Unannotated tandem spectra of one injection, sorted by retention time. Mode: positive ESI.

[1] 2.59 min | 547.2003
major: m/z 337.1079
minor: m/z 233.0826; 337.0408; 338.1063; 339.1104

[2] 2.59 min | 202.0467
major: m/z 95.0773; 97.9869; 111.1137; 123.1167; 125.0501; 153.0978; 183.0938; 183.1481; 189.9994

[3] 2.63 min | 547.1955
major: m/z 337.1060; 338.1089
minor: m/z 233.0773; 338.0646

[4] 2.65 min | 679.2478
major: m/z 337.1027; 365.1384
minor: m/z 338.1121; 366.1382

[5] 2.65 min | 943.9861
major: m/z 122.0940; 249.0129; 283.0240; 320.8887; 321.9045; 335.1708; 336.9796; 338.0921; 339.9348; 368.4139; 389.9453; 406.9539; 424.4860; 431.9573; 433.9444; 461.1092; 480.9668; 483.9017; 519.0768; 565.9302; 604.0449; 612.2801; 633.3173; 657.9666; 677.9555; 678.0147; 678.9493; 699.2015; 703.1233; 735.2231; 748.6298; 781.2263; 901.9672; 923.0038; 940.9772; 942.2791

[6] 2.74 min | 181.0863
major: m/z 140.9521; 141.9523; 153.1211; 157.9482; 159.9183; 159.9490; 159.9757; 175.0316; 181.0890
minor: m/z 143.1810

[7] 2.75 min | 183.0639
major: m/z 183.0621
minor: m/z 97.9657; 131.9767; 147.0849; 159.9718; 164.0823; 177.9802; 181.0960

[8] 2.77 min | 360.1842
major: m/z 163.0773
minor: m/z 104.9002; 105.0336; 163.0359; 164.0770; 209.7643; 214.0065; 263.1400; 268.0620; 325.2497; 339.2213; 343.0739; 343.1553; 348.1814; 357.2378

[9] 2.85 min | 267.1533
major: m/z 137.0641; 149.1027; 155.1125; 159.0988; 160.9956; 166.1688; 245.0472; 245.0964; 247.2328; 249.0682
minor: m/z 147.1066; 198.9950; 215.0356

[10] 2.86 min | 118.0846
major: m/z 118.0830

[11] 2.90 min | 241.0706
major: m/z 166.0751; 216.0134; 241.0737
minor: m/z 106.0310; 163.0667; 164.0865; 181.0446; 227.0482

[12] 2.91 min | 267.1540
major: m/z 109.0718; 123.0975; 151.0527; 161.1336; 203.1034; 225.0282; 231.1432; 247.2443; 263.0867

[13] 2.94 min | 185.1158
major: m/z 97.9944; 125.0627; 163.9465
minor: m/z 145.0602; 163.1181

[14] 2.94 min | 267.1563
major: m/z 85.0901; 137.1369; 191.1108; 203.1879; 209.0950; 233.1559; 245.0508

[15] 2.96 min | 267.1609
major: m/z 267.1573
minor: m/z 97.0607; 113.9497; 125.0614; 163.1538; 178.9726; 249.1389

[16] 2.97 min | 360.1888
major: m/z 105.0322; 163.0734; 164.0809
minor: m/z 163.0335; 253.1173; 293.1799; 301.2146; 318.1576; 321.1995; 328.8620; 333.1355; 339.1992; 343.1509; 348.2935; 357.2325

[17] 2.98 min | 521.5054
major: m/z 229.0690; 230.9321; 245.0749; 249.9240; 321.9107; 337.1071; 339.9557; 359.2529; 411.9220; 424.9975; 498.4382; 498.4925
minor: m/z 219.0746; 250.9148; 308.9635; 330.8533; 338.9419; 339.2086; 365.1248; 366.8790; 367.1221; 433.9278; 441.1119; 454.9358; 457.0239; 461.0421; 478.1992; 479.1891; 519.2216

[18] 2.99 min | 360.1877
major: m/z 105.0325; 163.0761
minor: m/z 106.0392; 164.0806; 319.2038; 324.1007; 343.1387

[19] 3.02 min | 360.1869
major: m/z 163.0766
minor: m/z 163.0305; 164.0431; 164.0883; 289.1442; 299.1856; 319.1873; 323.1035; 339.2020; 343.1735

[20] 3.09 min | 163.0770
major: m/z 163.0766
minor: m/z 105.0324; 145.1057; 151.0638

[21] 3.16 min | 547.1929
major: m/z 337.1035
minor: m/z 233.0809; 338.1102; 339.1192

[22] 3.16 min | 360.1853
major: m/z 163.0493; 163.0762
minor: m/z 105.0438; 150.0536; 163.0111; 164.0435; 168.8730; 233.0664; 247.2364; 275.0339; 295.2212; 313.2241; 339.1893; 339.2283; 344.1727; 357.1748; 357.2267

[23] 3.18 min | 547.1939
major: m/z 337.1081; 338.1108
minor: m/z 233.0833

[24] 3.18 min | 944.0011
major: m/z 943.9984
minor: m/z 254.9049; 255.0108; 283.1510; 290.0190; 311.1743; 365.1009; 384.0678; 395.8947; 408.7077; 424.9744; 440.8109; 441.0129; 475.1631; 488.9044; 503.1321; 508.9749; 522.6935; 535.0177; 544.9529; 565.9556; 566.9827; 571.9344; 607.2305; 609.3049; 631.2251; 639.3804; 656.1471; 657.9813; 658.3928; 663.3481; 686.9069; 782.9417; 797.0325; 828.8823; 902.9608

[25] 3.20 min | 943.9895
major: m/z 943.9796
minor: m/z 198.0732; 239.1289; 266.9370; 315.1831; 326.8954; 337.1186; 338.0749; 339.1109; 345.1865; 470.8952; 480.4992; 498.4989; 507.4992; 527.9361; 588.9879; 591.9707; 597.1408; 657.9661; 659.9483; 663.3626; 663.7341; 667.2393; 667.3051; 667.6140; 789.9517; 884.1648; 902.0154

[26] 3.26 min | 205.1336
major: m/z 178.1263; 205.1309
minor: m/z 105.0218; 105.0369; 105.1273

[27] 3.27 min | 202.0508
major: m/z 116.9625; 183.1074; 202.0512
minor: m/z 197.9709

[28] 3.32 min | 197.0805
major: m/z 105.0367; 197.0772
minor: m/z 105.0047; 137.0067; 178.9986; 195.0495

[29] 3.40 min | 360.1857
major: m/z 163.0736; 164.0809
minor: m/z 91.0473; 105.0262; 163.0170; 164.0107; 164.0457; 165.0885; 215.0216; 273.1087; 319.2566; 335.2088; 343.1361; 344.1708; 354.9057; 355.1642; 357.2242; 358.1183

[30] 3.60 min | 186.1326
major: m/z 163.1137; 164.1225; 170.0509; 181.1225; 186.1311
minor: m/z 127.0948; 141.0939; 180.0233

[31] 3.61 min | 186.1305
major: m/z 127.0902; 163.1132; 181.1282; 186.1314
minor: m/z 79.0259; 98.9850; 99.0658; 103.0569; 135.0827; 145.1138; 159.9368; 163.0601; 167.0846

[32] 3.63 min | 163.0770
major: m/z 163.0791
minor: m/z 105.0167; 105.0310; 134.9741; 138.0512

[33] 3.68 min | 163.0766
major: m/z 91.0549; 105.0348; 163.0728
minor: m/z 105.0064; 145.1082; 159.0124

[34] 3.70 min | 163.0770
major: m/z 105.0340; 163.0745
minor: m/z 104.9469

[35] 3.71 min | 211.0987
major: m/z 105.0339; 149.0617; 211.0991
minor: m/z 105.0158; 107.0667; 150.0633; 169.0844; 177.0673

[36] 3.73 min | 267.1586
major: m/z 203.1192; 227.0555; 239.1549; 243.1135; 256.0463; 265.1051

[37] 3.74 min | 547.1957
major: m/z 337.1045
minor: m/z 233.0501; 233.0785; 338.1053; 339.1116

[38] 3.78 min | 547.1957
major: m/z 337.1044
minor: m/z 233.0792; 338.1127

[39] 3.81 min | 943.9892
major: m/z 943.9894
minor: m/z 157.1168; 175.0363; 197.0021; 233.0728; 240.8719; 250.0736; 326.8506; 326.9901; 327.0600; 338.0841; 401.0104; 401.0770; 439.0634; 445.2388; 451.0898; 457.1996; 535.2381; 545.9501; 584.9680; 614.4109; 658.9749; 663.3487; 731.0477; 766.4401; 777.1569; 853.1728; 882.0098; 935.9621

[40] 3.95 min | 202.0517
major: m/z 149.1200

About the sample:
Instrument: maXis
Study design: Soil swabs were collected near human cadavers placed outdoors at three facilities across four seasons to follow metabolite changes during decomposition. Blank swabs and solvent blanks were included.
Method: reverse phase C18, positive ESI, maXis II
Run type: blank
Dataset: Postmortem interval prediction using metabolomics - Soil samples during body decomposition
